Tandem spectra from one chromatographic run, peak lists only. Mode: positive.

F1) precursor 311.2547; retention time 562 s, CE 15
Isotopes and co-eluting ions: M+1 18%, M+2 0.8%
51.0768:11 88.0512:5 101.8901:5 112.1333:6 127.9105:8 134.9894:5 165.1697:6 171.9686:5 183.1917:6 196.0264:5 226.2175:7 238.2554:5 238.8497:6 248.1661:8 255.1740:8 255.9875:9 267.9484:6 271.8043:7 274.8839:9 277.8386:6 303.9803:8 311.2542:100

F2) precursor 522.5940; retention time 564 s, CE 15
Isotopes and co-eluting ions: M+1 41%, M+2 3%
148.9772:2 185.9600:2 270.3201:3 280.8223:2 298.9611:2 301.1429:3 320.1381:3 326.3023:2 344.1816:4 371.1572:3 399.8029:2 399.9995:3 428.6813:3 435.2171:2 446.2117:2 465.1620:2 481.2281:2 486.0394:2 489.2632:2 506.5602:3 522.5883:77 522.5986:100

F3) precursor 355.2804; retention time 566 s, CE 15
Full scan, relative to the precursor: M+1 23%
61.9162:7 66.9796:7 72.9552:7 95.1296:8 103.0743:8 185.9570:7 191.2329:10 191.9960:7 195.1197:9 218.1535:7 235.2230:7 239.1245:9 262.8454:11 290.7144:8 308.0250:7 311.6967:8 313.1413:7 313.2204:14 334.9496:8 336.0676:13 346.6506:9 355.2799:100

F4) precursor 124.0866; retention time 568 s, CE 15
50.5777:100 107.9676:45 119.4918:58

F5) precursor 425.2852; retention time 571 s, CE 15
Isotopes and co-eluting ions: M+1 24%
82.0498:9 95.0865:7 131.0844:9 135.1175:15 151.0248:8 177.0509:8 230.8152:7 235.1590:12 243.0254:8 297.1682:7 303.2171:13 306.2148:7 308.8327:7 312.2910:8 317.1337:11 324.3275:9 340.3211:9 381.2938:8 383.3046:7 409.0837:8 425.2800:71 425.2888:100

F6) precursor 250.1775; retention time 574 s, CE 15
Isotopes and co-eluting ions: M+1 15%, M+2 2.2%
52.9501:47 80.9370:49 81.0470:57 96.9114:50 105.0692:47 112.1221:100 119.0549:47 126.8718:49 147.0264:70 155.0317:74 161.8602:57 164.0928:76 173.9309:56 175.0995:61 183.0968:81 184.8893:49 185.8588:96 198.8238:50 226.1499:49 231.9022:90 246.3040:56 250.1740:57

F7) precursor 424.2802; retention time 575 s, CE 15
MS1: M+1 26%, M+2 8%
91.0517:53 95.0848:40 152.0370:55 153.0842:90 165.0558:49 168.8947:73 199.9981:47 217.8410:49 243.2845:45 268.7773:63 290.2175:71 311.2972:47 312.9906:92 318.1700:49 336.2348:75 339.9850:69 350.0081:43 354.0457:53 364.2133:59 365.1109:100 402.2587:73 408.0389:49

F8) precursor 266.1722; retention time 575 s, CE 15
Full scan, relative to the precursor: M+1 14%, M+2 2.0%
96.0419:55 104.0487:29 109.0996:37 137.0613:29 140.0170:51 156.8878:31 165.1430:45 175.0939:29 179.0846:41 180.0838:27 181.9518:33 184.1128:49 185.9340:39 186.1026:41 198.1063:31 208.1280:29 209.0572:100 221.1064:43 261.1153:84 262.2744:41 266.1723:61

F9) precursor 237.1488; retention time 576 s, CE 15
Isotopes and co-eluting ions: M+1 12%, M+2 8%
87.0633:25 118.9999:61 123.1143:27 145.0790:81 150.0644:46 166.0847:25 172.1854:100 176.1416:41 196.1109:25 208.0735:25 220.0884:25 227.0720:41

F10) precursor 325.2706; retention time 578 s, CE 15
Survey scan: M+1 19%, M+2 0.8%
71.0245:13 82.0395:11 99.0814:9 110.0336:9 112.9601:12 121.0345:9 140.8217:10 152.9271:10 186.2214:10 199.1850:12 200.0967:13 213.0622:12 221.2051:10 232.9902:10 236.1393:10 237.9832:10 250.9423:12 257.1078:11 289.2425:11 295.1460:10 305.9584:10 325.2698:100

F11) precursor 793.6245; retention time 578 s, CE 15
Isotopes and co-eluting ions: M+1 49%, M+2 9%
81.0180:59 94.0274:25 108.0425:13 150.0876:12 164.1033:18 184.0737:13 221.1723:18 248.1570:15 248.1624:17 250.1749:100 250.1810:87 251.1817:53 266.1695:21 266.1808:13 294.1666:12 362.2961:15 362.3091:22 373.0925:11 456.3778:12 492.2327:13 539.3129:17 725.1786:11

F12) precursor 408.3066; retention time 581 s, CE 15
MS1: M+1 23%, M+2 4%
96.9183:19 119.0889:20 123.0695:36 156.0839:34 159.0929:22 172.1787:26 184.1115:21 199.0562:37 201.0519:24 220.0982:44 240.0454:41 250.1754:100 251.1836:39 268.1836:32 295.0853:43 311.1388:29 338.1693:24 343.1137:26 351.1483:23 371.1616:33 383.1816:21 393.3967:29

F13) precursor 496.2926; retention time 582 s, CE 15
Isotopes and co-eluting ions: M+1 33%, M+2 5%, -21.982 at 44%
76.0118:1 78.9504:1 132.1238:1 167.0952:2 197.1417:1 197.9026:1 222.8026:2 242.7591:1 276.1692:1 278.8633:2 282.1720:2 300.0997:2 310.7896:2 388.0239:1 390.1823:2 411.8758:1 451.8753:1 458.0616:2 477.8138:2 490.6873:1 492.7191:2 496.2926:100

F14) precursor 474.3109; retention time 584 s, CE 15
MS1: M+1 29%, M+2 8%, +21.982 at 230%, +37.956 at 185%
147.1131:7 198.1283:7 250.0625:100 250.0690:27 251.0686:8 253.0423:7 253.0471:7 306.1251:94 307.1286:9 316.0880:8 326.1618:7 362.1844:86 363.1881:18 363.1962:8 398.9078:6 404.3199:8 417.2283:6 418.2406:13 418.2527:17 419.2523:13 449.9850:8 450.3257:7

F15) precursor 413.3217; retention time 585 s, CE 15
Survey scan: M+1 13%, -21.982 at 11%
117.0698:36 122.9725:13 128.0643:14 136.0602:19 156.9794:14 168.1420:12 200.9342:25 209.0998:20 228.1170:15 231.0419:14 235.0977:12 260.8924:12 273.0762:12 301.1419:34 302.1468:12 326.0422:13 333.2083:19 343.3818:11 385.8819:17 400.7172:13 410.0320:19 413.3221:100

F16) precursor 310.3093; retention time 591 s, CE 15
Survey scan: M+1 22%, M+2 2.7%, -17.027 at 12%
64.9093:75 71.9220:56 86.9839:49 93.9607:48 100.9872:42 106.0076:59 107.0612:57 121.1333:66 133.9395:51 144.0077:58 145.8381:49 178.8830:72 188.2110:62 193.0716:43 199.9810:73 205.2283:57 224.7853:57 226.2556:54 231.8754:49 264.9142:100 280.2094:95 296.0404:57

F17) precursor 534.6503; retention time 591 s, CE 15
112.0522:100 184.8857:33 199.1350:33 207.0357:25 221.0864:28 266.0232:43 274.9137:32 287.2835:36 304.9027:25 322.8677:44 326.1090:37 362.7612:79 388.0274:25 404.0334:25 413.8084:48 444.3512:41 451.3026:59 465.2037:29 472.2919:45 475.4038:56 507.6037:38 515.0315:34

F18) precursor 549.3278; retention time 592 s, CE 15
123.1135:72 180.8775:77 195.0046:83 214.2607:55 218.9905:69 229.2540:98 232.8036:72 349.0625:94 351.2337:51 365.1089:100 366.1154:68 391.9865:77 393.1802:66 412.3099:60 433.2832:98 433.2949:62 434.3037:77 445.1902:77 465.9611:53 467.5099:55 480.7791:98 509.2987:87

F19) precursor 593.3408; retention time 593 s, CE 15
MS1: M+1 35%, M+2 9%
134.0839:31 182.0615:28 223.8791:60 230.8821:34 246.0124:41 259.1653:28 311.2850:43 341.9573:30 356.8483:42 361.0347:37 368.8156:29 389.9809:27 394.2898:33 417.0390:36 463.3137:58 501.3058:47 548.2970:38 549.8212:52 567.3047:46 573.8975:69 593.3326:59 593.3453:100

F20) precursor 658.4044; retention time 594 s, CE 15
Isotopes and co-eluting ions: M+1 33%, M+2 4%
81.9288:2 88.0495:2 138.8324:2 177.1072:1 251.2108:2 292.8088:2 302.2707:3 364.9101:2 375.2991:2 383.8413:2 411.3361:2 429.7357:2 537.8768:2 539.5201:3 577.3036:2 578.6071:2 600.8987:2 605.0877:2 624.1819:2 628.9022:2 630.2373:2 658.4050:100

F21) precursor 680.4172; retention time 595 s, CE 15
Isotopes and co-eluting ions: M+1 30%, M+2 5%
75.9235:10 89.0604:8 135.0004:9 142.9832:17 176.8763:8 177.7931:10 256.0644:12 366.1113:10 405.3150:9 414.0261:8 425.1843:20 436.2026:8 490.2939:14 518.8080:11 543.1205:8 585.2166:14 606.8857:13 622.8893:10 649.0402:9 650.4109:9 654.0248:10 680.4219:100

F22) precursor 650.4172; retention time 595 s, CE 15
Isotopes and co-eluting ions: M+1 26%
123.0867:8 168.0441:5 182.0585:4 226.9103:5 314.8955:5 342.3711:4 425.2845:4 427.8302:4 460.2327:9 475.1888:4 475.2633:4 488.7560:6 508.1455:4 569.1118:5 592.8721:4 607.3965:8 607.9122:5 614.8876:4 621.4119:5 627.7041:4 633.4700:4 650.4174:100

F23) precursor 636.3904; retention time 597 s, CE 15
90.9758:24 98.0314:36 122.9247:40 162.9975:47 295.1589:26 332.7370:29 400.2312:24 419.6960:26 470.1752:34 485.1189:27 505.3434:45 509.1410:33 523.0078:43 552.9338:50 570.8546:79 579.2241:23 593.3779:50 594.3212:100 605.8688:38 617.7564:43 629.4395:45 636.3918:97

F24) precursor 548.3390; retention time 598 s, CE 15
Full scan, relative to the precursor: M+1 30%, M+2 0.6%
67.9094:7 116.0267:9 122.9254:9 159.9712:11 166.0828:8 221.1471:8 239.1765:9 282.3426:8 375.8347:9 380.2710:8 393.8907:7 452.1710:11 467.2414:9 476.1212:7 480.4385:17 500.2395:13 501.5216:7 503.4268:8 505.5690:7 540.6033:11 542.2233:9 548.3394:100

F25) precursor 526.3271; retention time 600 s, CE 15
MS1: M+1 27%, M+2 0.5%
81.0680:28 90.0614:58 131.0842:31 133.0874:21 150.1381:100 200.8628:33 203.2580:30 216.8353:69 228.8769:73 232.8082:27 241.0410:33 283.9452:30 316.8395:34 344.7939:55 365.1084:87 391.0675:22 424.1409:34 451.3815:37 497.1406:37 511.3807:31 518.1036:21 526.3310:61

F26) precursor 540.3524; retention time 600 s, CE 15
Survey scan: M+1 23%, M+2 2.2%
96.0783:38 119.0843:21 154.9716:34 168.9846:34 194.9444:34 218.8320:21 242.9551:23 258.1512:22 279.0399:30 283.0477:29 403.1080:22 425.2935:33 522.9977:44 540.3469:100

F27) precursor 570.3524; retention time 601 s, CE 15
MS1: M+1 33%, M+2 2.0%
129.0716:37 158.0179:38 170.9421:42 178.0218:56 179.9409:37 184.8886:48 186.9121:44 200.8427:27 201.9099:88 210.9033:38 234.8953:27 277.0267:37 313.8957:100 350.1058:35 385.0164:63 385.0676:33 389.8661:69 457.9493:37 487.4035:48 570.3455:44

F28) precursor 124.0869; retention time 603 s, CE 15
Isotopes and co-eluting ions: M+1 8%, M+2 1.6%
54.0030:23 57.9662:31 58.9304:23 61.0693:39 71.0425:34 74.9598:36 78.9512:28 80.9857:38 81.0565:44 81.9605:42 82.8909:39 83.0603:56 87.0456:25 88.9183:45 93.0041:28 93.0068:61 101.0159:37 107.8935:30 115.0580:27 116.0292:100 116.8711:36 124.0852:86

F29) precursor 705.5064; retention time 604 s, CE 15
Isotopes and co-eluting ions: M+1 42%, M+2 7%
165.0171:9 198.9762:7 250.1740:10 306.7272:15 337.1289:6 359.0675:6 377.2662:7 379.0979:7 396.8196:7 427.0799:6 482.1057:6 507.2832:6 532.7825:7 534.5819:6 578.1582:8 602.3193:7 623.2145:7 649.6093:7 650.8678:12 655.1176:6 686.0455:10 705.5056:100

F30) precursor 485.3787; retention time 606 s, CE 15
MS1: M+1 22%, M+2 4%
83.9587:1 191.1488:1 197.1078:1 206.9021:2 271.9755:2 281.9005:1 299.2483:1 319.7558:2 340.2922:1 342.9563:1 352.9504:1 363.9852:1 387.1082:1 390.2352:1 395.0649:1 402.7033:2 438.5139:1 446.8250:1 448.8845:1 455.7947:1 468.0156:1 485.3788:100

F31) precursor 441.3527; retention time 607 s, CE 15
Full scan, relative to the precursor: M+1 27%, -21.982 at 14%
95.9559:2 203.9308:2 233.1205:1 237.0781:2 243.1652:1 268.0596:1 269.2365:1 273.2542:1 288.8710:2 291.9133:1 304.3464:1 316.8571:1 333.8861:2 355.2706:2 362.2221:1 372.8304:1 401.3908:1 404.3401:1 418.1841:1 427.0033:1 433.4303:1 441.3534:100

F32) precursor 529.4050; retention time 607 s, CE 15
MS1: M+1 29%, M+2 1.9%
95.0833:27 126.9756:18 132.9891:19 190.9133:19 238.9608:22 243.1200:19 265.8506:23 321.0427:19 326.1367:19 338.9281:40 369.8499:19 381.0792:17 413.2870:16 433.3213:28 442.8458:33 462.0536:23 485.3192:19 511.3396:17 516.7593:15 522.3133:31 526.6106:15 529.4062:100

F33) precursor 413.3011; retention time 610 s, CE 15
150.0665:50 173.0545:44 175.0339:100 180.0920:21 199.0548:33 209.0803:39 224.2359:61 301.1340:44 301.1414:28 315.1837:56 317.1176:31 335.0468:21 354.0641:54 370.1345:31 370.4035:29 372.1614:26 374.1238:21 380.9748:19

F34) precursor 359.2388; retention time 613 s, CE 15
117.1429:6 158.0269:5 182.9648:4 186.9150:11 187.7834:7 202.8936:5 224.0275:8 226.9099:8 229.1478:6 240.1008:4 244.1117:3 254.0781:3 256.1685:5 262.1643:5 266.0826:4 269.1991:4 313.1847:5 313.1954:4 319.1803:5 359.2386:100

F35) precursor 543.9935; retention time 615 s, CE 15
136.9404:61 177.2281:36 181.9343:59 203.0150:61 204.0159:50 256.8924:80 257.0935:64 311.3589:75 315.7002:86 330.9694:73 349.2009:41 367.9289:75 396.7261:54 406.9973:50 409.6920:64 412.3192:57 438.2677:55 478.8487:91 510.3351:61 516.2902:100 533.8480:75 534.3947:38

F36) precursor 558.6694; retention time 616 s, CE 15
207.0231:87 207.2597:56 243.1210:36 271.0104:38 286.8242:62 287.1387:58 301.7823:60 312.3180:57 349.0240:36 372.9490:45 435.7231:45 459.1971:60 475.0338:36 476.2405:38 486.9599:38 528.9582:36 531.0857:58 538.6625:60 538.6777:87 539.0160:100 541.2316:53 543.8333:40

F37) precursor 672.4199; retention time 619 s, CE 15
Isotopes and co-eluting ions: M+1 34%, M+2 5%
82.0740:1 148.1486:1 250.8557:1 286.9567:1 302.0807:1 305.3036:1 334.2082:1 397.1610:1 399.3268:1 418.1371:1 451.0847:1 497.4574:1 507.1522:1 523.7860:1 528.3947:1 539.7169:1 565.3296:1 579.8691:1 590.7609:1 630.9006:1 642.4127:2 672.4191:100

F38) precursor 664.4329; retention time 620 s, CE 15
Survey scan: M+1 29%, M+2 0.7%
363.2863:1 377.2088:2 410.8575:1 417.9340:1 429.9733:1 430.3970:1 455.6866:1 469.8821:1 520.0232:1 543.4481:1 546.3350:1 592.0058:1 619.8165:1 621.3310:1 621.9146:1 630.6664:2 630.9550:1 645.9758:1 655.1835:1 657.5805:1 657.9036:1 664.4354:100

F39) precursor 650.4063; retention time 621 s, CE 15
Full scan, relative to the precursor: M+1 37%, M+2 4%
184.0741:1 185.0228:1 242.9277:1 375.3752:2 375.8199:1 400.0901:1 432.8999:2 437.2299:1 446.7861:1 448.5038:1 453.4789:1 469.9809:1 477.3142:1 542.1867:1 579.5135:1 607.3758:4 607.3914:2 617.1482:1 620.3981:1 620.4116:4 621.4092:2 650.4083:100

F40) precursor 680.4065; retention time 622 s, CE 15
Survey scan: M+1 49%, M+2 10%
106.9502:6 133.0873:10 162.8868:10 218.8323:6 258.9012:8 326.0297:10 362.9767:6 390.9423:7 405.1718:7 429.0833:9 429.2801:14 443.2195:9 457.0826:6 542.1683:14 543.9265:6 584.3615:10 601.0027:10 614.0962:6 623.0689:6 653.2952:7 661.3922:7 680.4078:100

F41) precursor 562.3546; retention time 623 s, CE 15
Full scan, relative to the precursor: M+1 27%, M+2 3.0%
50.0482:4 81.9850:2 102.0379:2 210.8620:3 248.1284:2 296.6791:2 313.9127:4 322.2563:4 325.6516:2 361.8603:3 394.7801:2 412.2976:3 419.4084:2 456.6966:3 478.8716:3 509.1507:3 512.5505:5 524.2430:2 529.3347:3 533.7888:2 547.2005:3 562.3548:100

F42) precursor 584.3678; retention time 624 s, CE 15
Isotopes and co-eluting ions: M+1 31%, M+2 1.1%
160.8486:3 179.0425:4 266.9456:5 272.7217:3 325.7775:13 334.8174:3 364.0404:3 422.4648:3 444.9410:5 467.0419:3 474.1793:3 475.5587:4 491.1549:4 491.3321:4 499.2500:3 514.8033:4 537.3513:4 553.3596:4 554.3625:5 556.7943:3 575.6142:5 584.3671:100

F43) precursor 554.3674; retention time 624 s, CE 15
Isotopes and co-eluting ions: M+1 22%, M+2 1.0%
197.8172:1 254.2425:1 299.1848:1 346.7551:1 356.6582:1 358.8993:1 366.2892:1 410.6920:1 419.1294:1 457.4546:1 459.7917:1 460.1342:1 460.5551:2 487.3506:1 497.5900:1 499.2416:1 500.1954:1 513.3751:1 517.9330:1 527.5811:1 546.3983:1 554.3696:100

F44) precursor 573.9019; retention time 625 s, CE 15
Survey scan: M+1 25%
87.0425:33 144.9447:44 152.9372:35 185.1145:47 216.9963:44 234.0303:54 238.9552:70 240.0076:37 241.1075:46 287.1418:33 302.8764:40 352.7756:39 355.8939:42 372.1643:42 372.6646:100 418.8333:30 441.3158:30 493.1735:49 532.3519:77 532.8550:91 533.3494:51 565.1047:35

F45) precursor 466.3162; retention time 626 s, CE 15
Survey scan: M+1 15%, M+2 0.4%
56.8929:4 77.0112:3 98.0723:5 131.1664:4 163.0659:3 163.0875:3 195.9743:4 269.0867:4 290.7035:4 328.7288:3 329.7315:3 334.8506:3 344.4027:5 355.7926:3 358.2440:4 374.9910:4 430.7071:4 440.6861:3 453.2359:3 455.4626:4 461.4225:3 466.3165:100

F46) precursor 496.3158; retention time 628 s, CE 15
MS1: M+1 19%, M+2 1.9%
124.9245:54 190.0629:51 192.0855:100 240.1599:38 256.2549:38 347.2014:41 439.3250:86 441.2557:73 456.3242:49 472.3611:62 477.0293:41 494.5536:43

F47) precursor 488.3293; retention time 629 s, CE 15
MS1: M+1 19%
98.9703:29 133.0877:18 135.0066:22 140.9873:33 149.0187:21 163.1526:23 187.0316:44 216.8383:27 216.9254:32 218.8325:18 219.0998:23 221.9819:25 242.2201:29 246.9917:50 331.2184:18 355.1992:39 422.0633:25 444.1854:27 449.2375:32 450.2195:18 488.3238:44 488.3342:100

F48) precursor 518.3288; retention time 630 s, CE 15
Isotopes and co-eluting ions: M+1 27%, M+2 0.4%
162.8986:64 188.9190:81 248.9190:55 255.0720:69 262.2535:36 273.0034:43 273.1637:100 359.0965:45 390.2831:52 400.2063:93 474.3250:64 487.3222:83 494.1527:57 518.3279:40

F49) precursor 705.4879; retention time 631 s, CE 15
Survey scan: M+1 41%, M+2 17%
60.0742:2 164.0472:2 177.8163:2 209.1219:2 220.0979:2 249.0866:2 253.9255:2 257.0983:2 388.9440:2 390.3896:2 453.9906:2 474.0059:3 495.9130:2 501.2466:2 509.0872:2 565.2411:2 573.0905:2 590.9095:3 645.8234:2 680.6630:2 683.1915:2 705.4874:100

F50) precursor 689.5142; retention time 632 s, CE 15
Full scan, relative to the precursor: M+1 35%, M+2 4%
112.8978:2 166.8971:2 237.7966:2 238.9489:3 348.3991:4 377.1639:2 386.7831:2 394.2940:5 401.1148:4 410.0066:4 448.5046:3 464.4948:2 520.4094:2 525.3643:4 532.5842:4 542.6008:2 559.4655:2 576.4481:3 602.3842:3 642.4086:3 648.3654:2 689.5087:100

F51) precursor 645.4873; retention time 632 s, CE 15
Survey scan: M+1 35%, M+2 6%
106.9493:2 200.9673:1 297.9379:1 347.8563:1 356.9749:1 365.1192:2 377.8824:1 387.7230:2 410.7582:1 410.9883:1 421.8744:1 443.2439:1 456.9823:1 486.2335:1 516.3560:2 518.2597:1 520.9006:2 543.5772:1 601.4275:1 612.4117:2 620.4692:1 645.4861:100

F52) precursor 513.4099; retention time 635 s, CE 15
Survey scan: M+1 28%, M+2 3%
66.0493:2 79.9837:3 103.9050:2 183.1452:2 196.8718:2 202.0184:2 235.8421:4 241.9804:2 269.9919:2 271.9361:5 344.0608:3 369.3786:3 369.8695:2 371.1123:2 407.7163:3 414.6750:2 427.8564:2 439.0548:2 441.4395:3 498.0842:3 502.5225:3 513.4088:100

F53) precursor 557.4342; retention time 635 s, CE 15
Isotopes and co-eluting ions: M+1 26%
90.9781:2 174.9861:2 186.9118:2 200.8627:2 210.0458:3 231.0363:2 270.9958:2 296.9313:2 324.8589:2 360.8499:2 396.4667:2 428.1420:2 429.2923:2 440.3510:2 450.9759:2 455.0057:2 460.0263:3 479.4363:2 485.0079:2 493.2158:2 542.4163:2 557.4340:100

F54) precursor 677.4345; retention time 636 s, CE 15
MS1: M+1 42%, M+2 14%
91.9798:17 170.9385:22 291.1282:19 297.2002:20 355.2865:32 376.0445:14 406.1115:14 409.1721:37 424.7753:19 428.8025:14 448.9839:12 453.7572:16 522.3281:25 542.2238:17 626.3630:13 629.5792:12 635.5532:15 663.6044:37 669.7479:29 672.7081:26 677.4254:56 677.4405:100

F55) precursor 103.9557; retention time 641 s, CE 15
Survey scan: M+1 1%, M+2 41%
71.0268:100

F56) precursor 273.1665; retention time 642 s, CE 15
77.0380:22 124.0888:11 134.0704:13 143.0747:16 157.0891:19 163.0966:9 163.2005:11 168.9584:14 184.0913:27 187.0565:17 189.1024:11 195.0343:14 199.1191:19 199.1273:11 202.1565:11 207.1150:11 217.1755:9 234.1039:9 243.1051:10 254.0435:10 267.3333:16 273.1680:100

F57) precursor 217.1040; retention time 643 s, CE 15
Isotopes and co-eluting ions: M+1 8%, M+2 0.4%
52.0016:41 75.0235:41 83.9087:39 86.9045:66 94.9380:51 107.1108:41 107.8812:54 111.0090:44 118.9000:77 121.0761:49 124.9613:41 134.0611:84 143.9780:41 149.0805:51 163.9256:41 180.8367:82 188.2289:57 189.1125:100 192.7892:74 196.0957:48 198.2109:49 217.1045:44

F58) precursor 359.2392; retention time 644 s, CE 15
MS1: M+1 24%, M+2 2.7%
103.9861:6 162.1263:7 164.8228:7 196.1799:5 208.1218:4 226.1667:11 258.0840:6 259.0104:11 261.7777:5 268.3006:4 280.3319:5 291.1639:5 304.7098:8 313.1916:5 315.1555:5 322.2298:5 322.9827:6 335.1313:8 344.1798:9 346.7796:7 354.2707:5 359.2391:100

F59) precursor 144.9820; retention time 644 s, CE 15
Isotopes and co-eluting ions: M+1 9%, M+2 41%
84.0782:58 103.9549:100 103.9580:37 105.0458:41 121.0713:63 133.0622:99

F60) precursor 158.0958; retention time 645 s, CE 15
112.1130:95 116.0646:46 127.0518:56 128.0517:80 158.0995:100

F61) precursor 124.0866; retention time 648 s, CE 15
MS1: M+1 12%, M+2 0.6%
53.9727:22 58.9636:18 63.0711:17 64.8909:22 65.9674:15 73.8739:22 77.0383:30 82.0353:14 82.9096:11 90.0051:11 90.0750:13 93.8822:15 100.1236:38 101.1341:15 105.8868:22 108.0333:16 108.9096:22 110.9258:13 113.9439:23 114.0432:38 119.1001:22 124.0864:100

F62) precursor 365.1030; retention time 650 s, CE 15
71.0240:50 170.9462:41 203.0495:56 210.9396:41 212.1126:41 216.8320:71 232.8173:56 243.1242:79 269.1108:100 346.8425:71 351.2952:59 365.0992:50

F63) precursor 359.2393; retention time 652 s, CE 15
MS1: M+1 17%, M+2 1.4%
91.0536:8 135.0789:4 172.1012:5 185.1054:6 191.9485:6 214.1943:5 218.9614:4 219.1380:10 221.8560:4 248.1048:7 258.0403:6 259.2398:10 269.3332:9 279.2099:14 297.3352:7 303.1601:5 304.1719:6 309.3702:7 319.8380:4 330.7180:7 331.1163:5 359.2369:100

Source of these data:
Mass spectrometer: Waters SYNAPT G2-S
